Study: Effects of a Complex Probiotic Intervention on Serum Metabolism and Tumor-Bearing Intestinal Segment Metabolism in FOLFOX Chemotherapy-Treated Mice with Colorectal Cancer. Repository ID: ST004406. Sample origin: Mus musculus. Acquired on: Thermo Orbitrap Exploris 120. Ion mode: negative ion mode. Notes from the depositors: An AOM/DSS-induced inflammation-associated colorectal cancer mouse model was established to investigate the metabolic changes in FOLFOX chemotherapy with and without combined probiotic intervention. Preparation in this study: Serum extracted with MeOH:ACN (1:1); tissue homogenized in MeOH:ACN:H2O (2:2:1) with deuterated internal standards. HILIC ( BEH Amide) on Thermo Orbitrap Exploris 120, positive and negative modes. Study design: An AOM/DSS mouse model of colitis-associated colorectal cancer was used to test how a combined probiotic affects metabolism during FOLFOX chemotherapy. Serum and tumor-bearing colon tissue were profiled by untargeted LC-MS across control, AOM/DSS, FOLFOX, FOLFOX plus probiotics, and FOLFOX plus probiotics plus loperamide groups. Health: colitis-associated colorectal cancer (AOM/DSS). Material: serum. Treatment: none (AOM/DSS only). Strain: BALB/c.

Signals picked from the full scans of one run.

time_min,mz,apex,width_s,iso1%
1.61,831.612,1.5e5,12,-
1.61,1117.268,1.2e5,7,-
1.61,1090.768,1.1e5,9,-
1.61,922.578,1.1e5,7,-
1.61,819.003,1.0e5,3,-
1.61,869.673,8.1e4,3,-
1.62,1079.013,3.2e5,28,65
1.62,315.208,2.4e5,25,-
1.62,1146.765,1.4e5,23,-
1.62,1011.513,1.2e5,5,-
1.62,824.628,1.1e5,5,-
1.64,739.551,1.1e6,7,46
1.64,931.258,2.9e5,29,-
1.64,932.257,2.8e5,29,-
1.64,1170.270,1.6e5,27,-
1.64,889.508,1.3e5,19,128
1.64,261.007,1.2e5,4,-
1.64,1066.759,1.1e5,8,-
1.65,1015.346,5.1e5,31,-
1.65,784.002,2.8e5,30,-
1.65,319.239,1.8e5,23,-
1.65,1187.018,1.3e5,3,-
1.65,676.331,1.3e5,7,-
1.65,1076.017,1.3e5,4,-
1.65,1019.006,1.1e5,9,181
1.65,1092.761,1.0e5,5,-
1.65,317.206,9.9e4,3,-
1.66,945.507,8.5e5,30,-
1.66,943.011,6.2e5,29,-
1.67,906.254,1.5e5,26,-
1.68,222.025,9.3e5,3,-
1.68,1078.014,2.8e5,29,-
1.68,1052.512,2.1e5,28,-
1.69,221.029,1.1e6,3,-
1.69,117.055,1.0e6,3,-
1.69,81.947,8.5e5,5,-
1.69,71.014,5.3e5,5,-
1.69,70.946,5.2e5,31,-
1.69,273.170,4.9e5,5,-
1.69,72.943,4.0e5,31,-
